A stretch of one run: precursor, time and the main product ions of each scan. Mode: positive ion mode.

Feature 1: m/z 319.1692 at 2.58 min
strong (>30%): 219.112
medium (5-30%): 119.059 220.114 195.088 105.067 147.084 129.102 201.103 120.062 159.090

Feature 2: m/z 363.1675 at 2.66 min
strong (>30%): 305.155 120.079 136.075 86.094
medium (5-30%): 70.065 263.137 305.119 168.986 104.054 306.155

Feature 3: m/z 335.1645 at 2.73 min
strong (>30%): 235.107
medium (5-30%): 280.940 276.888 236.111 84.079 213.083 217.096 127.086 161.104 292.910

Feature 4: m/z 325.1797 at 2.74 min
strong (>30%): 325.175 207.111
medium (5-30%): 225.122 126.055 307.164
weak (<5%): 148.111 125.070 84.080 226.123 101.060

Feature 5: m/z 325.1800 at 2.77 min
strong (>30%): 207.111 225.122 208.026 226.127 307.162 83.048 70.065 163.085 215.137 126.055

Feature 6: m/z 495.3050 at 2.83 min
strong (>30%): 466.271 478.263 225.090 467.273 155.117 421.212 452.252 120.081 112.111
medium (5-30%): 422.215

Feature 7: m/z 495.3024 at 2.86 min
strong (>30%): 466.271 467.275 129.103 421.211 225.091
medium (5-30%): 155.116 478.271 84.079 147.113 354.178

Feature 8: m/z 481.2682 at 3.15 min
strong (>30%): 86.095 249.084 255.126 166.086 129.102 388.987 148.114 278.145 172.074 130.086

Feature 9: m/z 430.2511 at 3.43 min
strong (>30%): 216.122 159.063
medium (5-30%): 217.125 123.118 102.090 242.139 99.042
weak (<5%): 120.079 95.056 116.067

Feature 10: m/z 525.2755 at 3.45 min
strong (>30%): 239.140 396.222 194.116 466.224
medium (5-30%): 358.173 336.192 361.182 120.080 240.141 337.170

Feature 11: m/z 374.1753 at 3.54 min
strong (>30%): 170.059
medium (5-30%): 247.933 171.060 169.070 121.095 120.079 225.076 115.052 215.081 297.995

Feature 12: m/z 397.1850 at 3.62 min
strong (>30%): 234.148
medium (5-30%): 192.137 216.138 176.106 235.151 148.074
weak (<5%): 217.142 190.121

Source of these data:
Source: Mus musculus
Acquired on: maXis
Material: feces
Genotype: TH-Cre
Time: day 5 of C21
Treatment: control virus (no DREADD) with C21
